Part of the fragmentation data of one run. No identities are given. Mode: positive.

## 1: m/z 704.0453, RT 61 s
(82.942, 2)
(643.020, 2)
(644.011, 100)
(644.084, 4)
(645.013, 15)
(646.006, 2)

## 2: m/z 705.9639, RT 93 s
(446.734, 2)
(602.018, 3)
(643.794, 3)
(644.011, 100)
(645.010, 13)
(646.019, 10)

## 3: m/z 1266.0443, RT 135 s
(508.125, 12)
(627.903, 8)
(643.422, 8)
(644.011, 100)
(645.017, 41)
(649.599, 7)
(784.745, 7)
(800.212, 11)
(823.663, 9)
(875.281, 7)
(878.543, 8)
(911.592, 10)
(1155.591, 9)
(1172.082, 8)

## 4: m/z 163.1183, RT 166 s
(76.998, 9)
(85.065, 16)
(110.019, 18)
(117.004, 22)
(118.023, 20)
(120.977, 17)
(134.980, 12)
(137.057, 100)
(140.060, 20)
(149.067, 42)
(150.887, 16)

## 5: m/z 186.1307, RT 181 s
(76.027, 12)
(84.961, 14)
(107.051, 10)
(127.094, 56)
(128.092, 11)
(128.950, 11)
(142.965, 9)
(144.945, 12)
(145.105, 65)
(163.009, 8)
(163.115, 100)
(165.113, 13)
(181.125, 10)
(186.134, 33)

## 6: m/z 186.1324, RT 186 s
(83.088, 7)
(89.042, 7)
(99.063, 6)
(106.988, 7)
(107.052, 6)
(127.091, 13)
(144.993, 22)
(145.104, 31)
(159.857, 6)
(162.008, 6)
(163.115, 100)
(165.112, 15)
(181.127, 22)
(186.132, 18)

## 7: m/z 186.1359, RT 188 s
(75.026, 6)
(77.005, 8)
(121.071, 9)
(127.095, 23)
(128.942, 7)
(144.998, 9)
(145.044, 6)
(145.106, 26)
(146.039, 11)
(146.103, 18)
(163.003, 13)
(163.116, 100)
(164.117, 7)
(181.127, 20)

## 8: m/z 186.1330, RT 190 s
(89.042, 5)
(93.039, 4)
(115.012, 6)
(118.076, 5)
(127.095, 20)
(128.072, 5)
(143.963, 3)
(144.090, 5)
(145.107, 20)
(163.116, 100)
(164.121, 9)
(181.125, 16)
(182.127, 3)
(186.131, 13)

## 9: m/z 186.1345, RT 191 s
(75.025, 8)
(84.961, 12)
(89.039, 11)
(107.027, 7)
(120.047, 8)
(127.096, 21)
(134.963, 7)
(145.105, 25)
(163.005, 10)
(163.117, 100)
(164.119, 27)
(181.009, 10)
(181.130, 35)
(186.131, 37)

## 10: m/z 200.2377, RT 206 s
(82.066, 9)
(116.996, 6)
(137.972, 7)
(141.936, 6)
(158.967, 14)
(160.958, 12)
(178.960, 5)
(200.239, 100)

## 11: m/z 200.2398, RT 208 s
(117.953, 7)
(142.966, 5)
(166.040, 12)
(176.983, 11)
(200.240, 100)

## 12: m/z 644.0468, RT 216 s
(244.878, 70)
(264.850, 100)
(271.985, 70)
(392.847, 70)
(439.308, 54)
(484.947, 80)
(508.798, 61)
(511.002, 61)
(529.993, 65)
(530.996, 74)
(540.929, 74)
(556.970, 67)
(560.734, 52)
(601.967, 67)

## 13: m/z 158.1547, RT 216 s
(76.929, 5)
(98.895, 7)
(100.045, 8)
(101.000, 13)
(116.107, 12)
(141.960, 7)
(158.156, 100)

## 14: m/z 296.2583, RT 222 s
(90.976, 4)
(146.091, 7)
(179.106, 6)
(194.878, 7)
(215.032, 6)
(250.936, 9)
(259.124, 14)
(296.257, 100)

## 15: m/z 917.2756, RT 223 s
(148.956, 10)
(190.169, 22)
(296.165, 10)
(296.254, 100)
(297.263, 9)
(327.920, 12)
(497.800, 10)
(572.973, 13)
(606.820, 13)
(646.588, 10)
(672.617, 11)
(801.613, 11)
(808.579, 16)
(871.214, 10)

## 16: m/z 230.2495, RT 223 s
(169.926, 8)
(212.176, 9)
(212.234, 8)
(230.252, 100)

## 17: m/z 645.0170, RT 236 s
(155.016, 23)
(213.123, 22)
(253.077, 17)
(338.860, 17)
(355.143, 21)
(370.769, 18)
(393.856, 30)
(418.129, 19)
(438.722, 18)
(447.204, 21)
(484.698, 30)
(566.943, 28)
(588.767, 20)
(645.013, 100)

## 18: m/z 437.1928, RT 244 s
(198.863, 9)
(264.968, 5)
(269.825, 7)
(272.914, 7)
(314.948, 5)
(324.313, 8)
(351.827, 6)
(396.834, 10)
(435.249, 7)
(437.197, 100)

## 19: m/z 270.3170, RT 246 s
(180.010, 7)
(185.009, 5)
(186.220, 5)
(187.224, 10)
(193.899, 5)
(207.190, 4)
(229.069, 7)
(249.800, 5)
(254.254, 7)
(270.319, 100)

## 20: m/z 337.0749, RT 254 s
(192.148, 7)
(214.920, 12)
(222.992, 8)
(253.912, 6)
(288.992, 16)
(309.904, 9)
(335.376, 5)
(337.075, 100)

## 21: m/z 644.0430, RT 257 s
(80.947, 70)
(105.005, 60)
(257.117, 64)
(329.210, 50)
(383.036, 56)
(460.722, 56)
(503.776, 64)
(508.799, 52)
(520.673, 82)
(522.726, 58)
(544.690, 78)
(557.703, 56)
(622.021, 48)
(641.337, 100)

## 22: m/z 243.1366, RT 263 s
(122.025, 11)
(200.102, 14)
(220.867, 8)
(232.145, 12)
(243.138, 100)

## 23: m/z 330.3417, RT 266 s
(205.105, 76)
(239.115, 55)
(246.875, 62)
(247.915, 64)
(270.245, 100)
(273.007, 38)
(276.896, 67)
(282.880, 74)
(288.878, 43)

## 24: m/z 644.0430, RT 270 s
(83.022, 80)
(164.944, 73)
(287.991, 71)
(288.700, 62)
(390.839, 64)
(417.231, 84)
(419.722, 78)
(420.946, 62)
(541.026, 89)
(562.587, 76)
(563.507, 82)
(580.984, 93)
(585.803, 80)
(604.169, 100)

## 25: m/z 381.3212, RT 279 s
(276.846, 35)
(290.928, 81)
(295.159, 67)
(295.189, 77)
(337.206, 100)
(364.255, 48)

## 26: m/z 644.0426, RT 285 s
(164.089, 62)
(216.918, 46)
(232.910, 46)
(254.147, 62)
(294.886, 51)
(314.780, 62)
(384.766, 39)
(391.330, 48)
(392.308, 49)
(446.830, 36)
(460.739, 49)
(516.710, 59)
(539.191, 69)
(640.407, 100)

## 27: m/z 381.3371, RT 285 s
(149.998, 5)
(229.008, 5)
(263.986, 7)
(318.013, 12)
(334.839, 9)
(363.315, 16)
(379.189, 13)
(379.293, 6)
(381.335, 100)

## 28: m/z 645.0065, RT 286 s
(80.948, 73)
(316.163, 43)
(344.224, 61)
(357.021, 67)
(366.124, 51)
(369.791, 84)
(370.713, 57)
(372.882, 57)
(384.936, 61)
(438.779, 41)
(442.986, 53)
(457.157, 49)
(495.044, 100)
(511.828, 45)

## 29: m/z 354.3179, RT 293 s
(115.060, 8)
(135.084, 9)
(147.083, 10)
(295.089, 8)
(295.283, 14)
(313.294, 53)
(314.296, 8)
(331.012, 9)
(331.300, 100)
(332.299, 18)
(333.302, 12)
(333.759, 8)
(349.317, 11)
(354.320, 25)

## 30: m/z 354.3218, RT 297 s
(85.047, 10)
(90.981, 9)
(95.015, 10)
(101.041, 17)
(113.077, 13)
(117.073, 10)
(121.069, 8)
(131.092, 10)
(313.299, 31)
(314.290, 14)
(331.303, 100)
(332.311, 32)
(349.322, 10)
(354.317, 29)

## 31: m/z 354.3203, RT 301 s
(77.008, 13)
(95.013, 11)
(97.048, 8)
(125.131, 9)
(147.084, 18)
(293.262, 9)
(295.284, 20)
(313.293, 22)
(314.297, 27)
(329.291, 10)
(331.303, 100)
(332.308, 37)
(349.311, 9)
(354.315, 14)

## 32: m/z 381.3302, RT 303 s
(117.073, 8)
(136.013, 5)
(192.855, 6)
(306.241, 6)
(326.727, 4)
(333.286, 6)
(357.194, 9)
(364.320, 10)
(379.208, 7)
(381.330, 100)

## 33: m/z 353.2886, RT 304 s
(75.025, 16)
(77.008, 27)
(82.943, 10)
(99.064, 16)
(99.093, 11)
(117.075, 24)
(127.148, 11)
(131.091, 14)
(144.096, 12)
(251.205, 11)
(295.279, 17)
(313.294, 53)
(331.305, 100)
(332.301, 16)

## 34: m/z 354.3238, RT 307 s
(75.026, 18)
(77.005, 16)
(101.046, 14)
(113.087, 11)
(114.078, 11)
(131.089, 18)
(147.038, 12)
(249.178, 14)
(285.267, 13)
(295.294, 14)
(313.292, 13)
(331.305, 100)
(332.317, 20)
(354.319, 43)

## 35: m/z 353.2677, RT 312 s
(75.025, 17)
(77.006, 8)
(113.077, 23)
(117.074, 20)
(121.066, 9)
(131.089, 10)
(255.220, 9)
(261.222, 9)
(295.277, 12)
(313.293, 48)
(314.304, 23)
(331.304, 100)
(332.302, 13)
(349.310, 14)

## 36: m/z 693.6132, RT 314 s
(200.897, 11)
(208.894, 10)
(209.078, 13)
(240.989, 11)
(270.320, 14)
(283.842, 14)
(382.145, 17)
(430.779, 12)
(444.712, 13)
(558.912, 10)
(576.822, 10)
(675.606, 19)
(676.608, 16)
(693.615, 100)

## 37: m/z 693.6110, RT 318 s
(138.907, 7)
(159.968, 8)
(193.051, 10)
(242.854, 13)
(253.118, 8)
(494.824, 9)
(502.469, 10)
(505.069, 8)
(600.804, 7)
(609.847, 8)
(635.296, 9)
(675.604, 24)
(676.591, 11)
(693.619, 100)

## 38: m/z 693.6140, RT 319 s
(157.950, 8)
(177.117, 10)
(254.837, 10)
(281.850, 9)
(439.325, 9)
(508.186, 8)
(516.920, 12)
(532.210, 11)
(596.634, 9)
(622.027, 8)
(660.826, 9)
(675.597, 22)
(677.606, 11)
(693.614, 100)

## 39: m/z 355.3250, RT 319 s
(80.949, 11)
(95.018, 18)
(117.072, 16)
(129.074, 18)
(147.083, 14)
(156.128, 11)
(245.225, 14)
(295.278, 12)
(313.291, 24)
(314.292, 18)
(331.303, 100)
(332.310, 32)
(349.318, 14)
(355.324, 28)

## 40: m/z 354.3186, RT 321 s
(93.035, 9)
(95.018, 9)
(111.111, 14)
(113.080, 17)
(114.074, 10)
(127.092, 12)
(131.091, 14)
(147.084, 13)
(295.286, 26)
(313.292, 68)
(331.309, 100)
(332.307, 28)
(333.313, 13)
(354.323, 58)

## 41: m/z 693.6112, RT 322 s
(107.968, 8)
(184.888, 6)
(401.893, 7)
(440.330, 6)
(536.630, 6)
(646.177, 7)
(650.986, 8)
(675.608, 22)
(676.596, 13)
(677.564, 9)
(677.607, 11)
(690.418, 6)
(691.526, 6)
(693.613, 100)

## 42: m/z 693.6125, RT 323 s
(127.099, 5)
(247.857, 8)
(293.100, 4)
(356.905, 7)
(360.764, 6)
(371.025, 7)
(377.222, 6)
(392.832, 4)
(439.309, 7)
(616.961, 5)
(629.742, 7)
(675.607, 15)
(676.602, 6)
(693.616, 100)

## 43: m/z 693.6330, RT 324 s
(80.947, 55)
(90.978, 55)
(165.932, 53)
(250.111, 58)
(311.291, 56)
(333.280, 52)
(387.994, 68)
(440.318, 60)
(493.346, 55)
(533.088, 48)
(568.112, 66)
(578.163, 52)
(603.424, 56)
(675.609, 100)

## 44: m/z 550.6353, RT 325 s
(207.034, 8)
(258.819, 13)
(268.981, 22)
(281.063, 10)
(297.085, 17)
(313.294, 8)
(328.892, 13)
(342.999, 11)
(355.069, 29)
(371.096, 14)
(430.697, 12)
(437.189, 13)
(485.097, 9)
(550.628, 100)

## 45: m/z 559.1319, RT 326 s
(224.071, 2)
(225.040, 2)
(268.999, 2)
(287.009, 1)
(288.827, 1)
(301.211, 2)
(337.837, 2)
(357.068, 6)
(359.076, 1)
(371.105, 1)
(373.093, 2)
(374.099, 1)
(516.604, 1)
(559.132, 100)

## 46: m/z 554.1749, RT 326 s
(207.031, 21)
(223.067, 91)
(267.001, 50)
(281.055, 20)
(282.051, 18)
(297.082, 28)
(299.063, 29)
(355.070, 100)
(356.074, 43)
(357.072, 18)
(371.102, 66)
(372.111, 42)
(373.093, 17)
(551.629, 30)

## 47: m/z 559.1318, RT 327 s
(80.946, 2)
(169.049, 3)
(254.824, 3)
(301.205, 3)
(356.078, 2)
(373.101, 8)
(374.098, 5)
(375.096, 2)
(398.293, 2)
(439.148, 3)
(453.325, 2)
(491.045, 2)
(519.258, 2)
(559.132, 100)

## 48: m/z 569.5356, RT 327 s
(111.065, 6)
(282.280, 12)
(283.287, 13)
(285.295, 6)
(285.816, 6)
(300.328, 7)
(310.318, 6)
(311.326, 12)
(424.858, 7)
(534.997, 7)
(551.510, 7)
(566.563, 22)
(567.570, 11)
(569.538, 100)

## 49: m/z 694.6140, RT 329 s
(148.036, 8)
(352.915, 8)
(353.270, 8)
(396.886, 12)
(439.318, 25)
(441.316, 8)
(489.309, 7)
(550.317, 11)
(646.618, 9)
(675.610, 50)
(676.610, 17)
(677.582, 11)
(691.528, 7)
(694.610, 100)

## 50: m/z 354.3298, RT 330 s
(75.026, 21)
(77.007, 17)
(101.039, 17)
(113.080, 15)
(147.082, 17)
(149.101, 12)
(159.122, 9)
(313.280, 10)
(313.300, 17)
(314.300, 18)
(331.202, 10)
(331.304, 100)
(332.306, 33)
(349.311, 10)

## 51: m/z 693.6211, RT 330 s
(213.150, 5)
(350.890, 5)
(379.269, 5)
(381.312, 7)
(428.348, 5)
(477.773, 6)
(539.531, 7)
(655.264, 5)
(675.599, 30)
(676.603, 7)
(678.567, 5)
(678.613, 7)
(684.765, 9)
(693.614, 100)

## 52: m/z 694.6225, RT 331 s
(82.945, 13)
(115.071, 16)
(206.890, 16)
(251.160, 8)
(281.136, 10)
(347.292, 9)
(475.175, 9)
(524.241, 9)
(667.106, 12)
(675.607, 32)
(677.581, 17)
(678.575, 11)
(692.318, 10)
(694.616, 100)

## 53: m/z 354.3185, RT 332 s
(77.006, 21)
(97.045, 10)
(99.062, 19)
(117.073, 13)
(129.074, 10)
(131.090, 10)
(145.105, 11)
(146.108, 15)
(147.084, 15)
(295.283, 22)
(313.294, 42)
(331.307, 100)
(332.309, 21)
(349.314, 14)

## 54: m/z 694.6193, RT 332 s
(159.972, 9)
(190.974, 10)
(203.063, 10)
(258.931, 10)
(306.763, 10)
(316.807, 11)
(328.947, 14)
(401.136, 11)
(444.826, 10)
(502.867, 10)
(675.599, 57)
(676.617, 20)
(677.617, 10)
(694.615, 100)

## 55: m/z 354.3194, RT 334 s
(75.026, 16)
(77.004, 23)
(99.061, 17)
(101.045, 11)
(113.080, 18)
(129.073, 17)
(131.091, 16)
(229.202, 12)
(295.284, 23)
(313.290, 38)
(314.288, 15)
(331.305, 100)
(332.308, 39)
(354.318, 50)

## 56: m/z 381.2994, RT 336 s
(80.947, 18)
(82.942, 7)
(123.042, 7)
(156.143, 12)
(191.103, 9)
(211.950, 8)
(222.144, 8)
(256.221, 8)
(338.339, 8)
(344.965, 9)
(363.308, 10)
(373.302, 8)
(379.322, 9)
(381.305, 100)

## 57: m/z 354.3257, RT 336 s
(77.006, 6)
(80.949, 10)
(91.040, 6)
(129.078, 8)
(135.083, 6)
(147.085, 8)
(167.124, 7)
(171.160, 6)
(313.295, 32)
(330.888, 6)
(331.306, 100)
(332.305, 11)
(333.322, 10)
(349.316, 10)

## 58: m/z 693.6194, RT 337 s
(141.022, 4)
(204.117, 4)
(331.301, 6)
(373.291, 6)
(377.773, 4)
(389.195, 4)
(392.229, 4)
(562.349, 5)
(627.976, 4)
(661.951, 4)
(675.605, 22)
(676.608, 12)
(677.616, 10)
(693.615, 100)

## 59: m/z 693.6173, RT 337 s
(252.984, 7)
(309.164, 6)
(319.915, 6)
(406.782, 6)
(419.050, 6)
(423.324, 7)
(439.307, 8)
(441.303, 7)
(464.185, 6)
(524.758, 6)
(675.600, 19)
(676.611, 7)
(677.597, 12)
(693.619, 100)

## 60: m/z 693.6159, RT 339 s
(216.904, 4)
(263.887, 4)
(311.222, 3)
(343.780, 4)
(439.328, 7)
(525.402, 8)
(529.745, 3)
(578.131, 4)
(662.604, 5)
(675.606, 17)
(676.604, 11)
(677.603, 7)
(691.381, 4)
(693.616, 100)

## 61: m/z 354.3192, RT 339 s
(99.062, 12)
(111.118, 9)
(113.079, 14)
(117.073, 9)
(131.091, 15)
(135.084, 12)
(147.083, 35)
(158.970, 8)
(262.235, 10)
(295.285, 12)
(313.290, 24)
(331.305, 100)
(332.300, 12)
(354.318, 30)

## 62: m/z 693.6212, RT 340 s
(198.985, 4)
(238.189, 4)
(347.791, 3)
(365.169, 4)
(439.320, 11)
(489.150, 5)
(524.909, 6)
(527.217, 4)
(675.606, 13)
(676.598, 5)
(690.315, 4)
(691.504, 5)
(691.967, 4)
(693.614, 100)

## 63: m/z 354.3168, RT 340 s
(75.026, 5)
(113.079, 15)
(117.073, 7)
(127.093, 10)
(131.087, 8)
(147.083, 9)
(272.249, 5)
(295.281, 13)
(296.290, 5)
(313.295, 28)
(331.305, 100)
(332.308, 16)
(349.311, 13)
(354.317, 33)

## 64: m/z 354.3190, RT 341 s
(80.947, 7)
(85.100, 8)
(95.017, 8)
(103.058, 10)
(113.079, 8)
(131.090, 13)
(147.084, 17)
(275.054, 6)
(313.295, 50)
(314.295, 18)
(331.305, 100)
(332.303, 30)
(333.312, 8)
(354.322, 32)

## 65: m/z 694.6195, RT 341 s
(137.057, 7)
(179.106, 6)
(291.874, 5)
(308.834, 5)
(337.222, 5)
(378.278, 8)
(526.103, 8)
(563.295, 8)
(675.606, 19)
(675.807, 6)
(676.634, 11)
(677.594, 11)
(692.932, 6)
(694.614, 100)

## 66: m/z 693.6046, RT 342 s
(190.915, 31)
(311.291, 33)
(339.191, 43)
(364.135, 32)
(378.784, 37)
(391.846, 31)
(434.685, 32)
(525.410, 32)
(526.406, 32)
(675.612, 100)
(676.599, 76)
(677.589, 44)
(691.343, 40)
(691.495, 60)

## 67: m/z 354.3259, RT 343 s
(75.025, 11)
(77.003, 12)
(85.047, 7)
(95.015, 8)
(99.063, 16)
(113.079, 23)
(127.097, 8)
(131.091, 13)
(313.294, 31)
(314.296, 23)
(331.305, 100)
(332.308, 29)
(349.317, 16)
(354.323, 39)

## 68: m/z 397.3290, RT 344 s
(80.949, 12)
(111.120, 9)
(114.094, 12)
(179.071, 15)
(184.890, 13)
(235.983, 11)
(268.123, 8)
(337.309, 11)
(358.148, 7)
(378.298, 12)
(383.347, 12)
(395.180, 13)
(395.208, 11)
(397.324, 100)

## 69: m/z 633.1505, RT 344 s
(90.977, 3)
(223.067, 3)
(224.068, 3)
(225.063, 3)
(320.768, 2)
(355.074, 9)
(356.074, 3)
(357.080, 5)
(371.108, 4)
(372.092, 3)
(373.100, 8)
(374.098, 2)
(375.074, 3)
(633.151, 100)

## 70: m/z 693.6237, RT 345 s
(226.955, 4)
(341.756, 5)
(439.321, 11)
(441.322, 4)
(499.782, 4)
(525.415, 8)
(579.363, 5)
(612.868, 6)
(633.165, 8)
(634.142, 6)
(635.147, 7)
(675.603, 24)
(676.621, 5)
(693.615, 100)

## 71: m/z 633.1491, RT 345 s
(224.066, 1)
(266.995, 1)
(299.068, 2)
(301.055, 1)
(356.067, 2)
(357.070, 2)
(371.096, 4)
(372.106, 3)
(373.098, 7)
(374.099, 2)
(375.085, 1)
(376.098, 2)
(432.100, 1)
(633.151, 100)

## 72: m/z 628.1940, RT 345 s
(223.066, 32)
(281.052, 18)
(297.084, 16)
(299.063, 17)
(341.023, 11)
(355.071, 81)
(356.072, 31)
(357.066, 11)
(359.034, 11)
(371.103, 100)
(372.101, 38)
(373.100, 25)
(429.094, 20)
(445.128, 20)

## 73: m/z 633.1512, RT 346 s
(80.947, 2)
(223.069, 2)
(279.130, 2)
(283.042, 2)
(285.008, 3)
(297.089, 2)
(355.074, 3)
(357.070, 4)
(371.102, 2)
(372.113, 3)
(373.094, 5)
(374.105, 4)
(375.086, 2)
(633.151, 100)

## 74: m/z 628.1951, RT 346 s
(223.066, 18)
(225.038, 16)
(267.006, 13)
(281.050, 13)
(341.024, 18)
(355.072, 51)
(356.072, 56)
(357.076, 14)
(359.034, 16)
(371.105, 100)
(372.105, 12)
(373.102, 21)
(429.085, 14)
(445.136, 26)

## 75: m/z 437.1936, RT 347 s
(80.947, 9)
(179.003, 10)
(179.106, 8)
(182.970, 14)
(194.089, 9)
(197.130, 8)
(211.053, 8)
(263.092, 12)
(268.077, 8)
(322.939, 11)
(365.169, 10)
(383.130, 7)
(396.790, 8)
(437.197, 100)

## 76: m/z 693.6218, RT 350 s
(137.008, 3)
(180.081, 4)
(204.992, 3)
(279.000, 3)
(331.304, 3)
(377.271, 4)
(391.963, 3)
(439.322, 10)
(449.202, 4)
(525.408, 5)
(621.638, 5)
(675.601, 15)
(677.595, 5)
(693.612, 100)

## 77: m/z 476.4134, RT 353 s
(80.947, 20)
(107.969, 9)
(121.012, 12)
(138.910, 9)
(140.901, 10)
(144.005, 10)
(173.124, 8)
(210.068, 8)
(216.875, 11)
(278.971, 9)
(302.801, 9)
(338.125, 8)
(413.012, 11)
(476.409, 100)

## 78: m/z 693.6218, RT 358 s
(196.877, 5)
(331.842, 5)
(344.289, 4)
(383.321, 5)
(403.152, 4)
(464.794, 4)
(492.196, 4)
(528.897, 4)
(571.683, 4)
(623.027, 4)
(675.601, 19)
(676.607, 4)
(677.600, 4)
(693.612, 100)

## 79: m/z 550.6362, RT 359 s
(214.998, 8)
(260.820, 7)
(285.009, 6)
(287.024, 6)
(298.349, 9)
(299.358, 6)
(342.772, 5)
(344.865, 6)
(350.811, 7)
(358.042, 7)
(427.353, 5)
(437.192, 5)
(527.841, 6)
(550.628, 100)

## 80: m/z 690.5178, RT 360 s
(204.036, 46)
(243.850, 51)
(267.136, 58)
(359.806, 54)
(422.697, 46)
(437.834, 51)
(479.779, 46)
(567.594, 59)
(612.270, 54)
(619.458, 48)
(634.958, 48)
(675.603, 100)
(676.592, 96)
(679.649, 48)

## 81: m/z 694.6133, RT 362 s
(137.943, 12)
(191.172, 15)
(225.883, 12)
(243.083, 14)
(273.258, 10)
(372.805, 9)
(401.753, 10)
(412.093, 9)
(460.714, 9)
(675.602, 35)
(676.599, 9)
(677.621, 18)
(692.578, 10)
(694.618, 100)

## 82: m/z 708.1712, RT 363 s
(139.112, 11)
(167.057, 10)
(196.867, 10)
(226.051, 10)
(253.072, 12)
(315.959, 13)
(352.742, 10)
(474.166, 10)
(604.269, 13)
(604.894, 14)
(620.449, 12)
(687.140, 11)
(705.546, 10)
(708.169, 100)

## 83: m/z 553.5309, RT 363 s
(242.850, 4)
(250.855, 4)
(278.017, 5)
(282.283, 9)
(297.294, 6)
(315.301, 6)
(352.800, 4)
(366.818, 5)
(385.247, 4)
(535.524, 7)
(535.572, 5)
(550.584, 7)
(550.631, 100)
(551.630, 50)

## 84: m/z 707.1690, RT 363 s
(218.928, 1)
(223.062, 1)
(225.067, 1)
(356.077, 2)
(357.072, 2)
(371.095, 2)
(372.099, 1)
(373.107, 3)
(437.046, 1)
(522.139, 1)
(585.163, 1)
(631.753, 1)
(644.011, 1)
(707.168, 100)

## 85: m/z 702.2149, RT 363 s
(223.066, 83)
(225.044, 25)
(281.048, 28)
(299.066, 31)
(355.073, 100)
(356.068, 31)
(357.062, 37)
(359.027, 32)
(371.103, 92)
(372.101, 47)
(373.101, 39)
(429.090, 31)
(445.123, 40)
(446.124, 30)

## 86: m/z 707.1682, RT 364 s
(223.065, 1)
(355.067, 1)
(356.075, 1)
(357.068, 2)
(358.068, 1)
(360.028, 1)
(371.104, 2)
(372.097, 2)
(373.102, 3)
(430.102, 1)
(431.084, 1)
(446.139, 1)
(447.123, 1)
(707.170, 100)

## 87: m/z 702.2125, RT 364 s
(223.065, 41)
(281.052, 28)
(297.081, 32)
(299.062, 40)
(341.021, 36)
(355.071, 100)
(356.073, 28)
(357.067, 29)
(359.034, 26)
(371.102, 93)
(372.102, 26)
(373.106, 28)
(429.092, 60)
(445.118, 44)

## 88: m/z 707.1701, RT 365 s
(92.056, 2)
(109.066, 2)
(200.854, 2)
(356.086, 2)
(357.070, 3)
(371.104, 2)
(372.100, 4)
(373.098, 2)
(416.035, 2)
(547.656, 2)
(609.777, 2)
(658.799, 2)
(704.712, 2)
(707.167, 100)

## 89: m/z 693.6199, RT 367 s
(260.839, 4)
(299.152, 5)
(323.061, 5)
(357.149, 6)
(369.787, 4)
(518.354, 5)
(560.531, 5)
(629.187, 5)
(650.990, 4)
(675.604, 12)
(676.604, 15)
(677.591, 9)
(679.607, 5)
(693.614, 100)

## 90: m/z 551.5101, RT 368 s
(132.986, 32)
(179.063, 33)
(221.026, 34)
(242.847, 37)
(282.276, 40)
(283.279, 33)
(295.278, 34)
(298.348, 100)
(300.333, 32)
(300.352, 32)
(359.133, 39)
(371.856, 39)
(373.905, 36)
(481.785, 40)

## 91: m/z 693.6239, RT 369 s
(195.067, 4)
(315.929, 4)
(316.211, 5)
(343.226, 3)
(354.829, 4)
(382.769, 3)
(424.237, 4)
(440.329, 6)
(559.512, 4)
(655.068, 4)
(661.242, 4)
(675.601, 19)
(676.595, 6)
(693.616, 100)

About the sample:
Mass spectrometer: maXis
Study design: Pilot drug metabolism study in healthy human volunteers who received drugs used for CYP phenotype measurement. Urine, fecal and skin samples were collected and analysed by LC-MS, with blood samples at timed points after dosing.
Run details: run type: blank
Project: DrugMetabolism
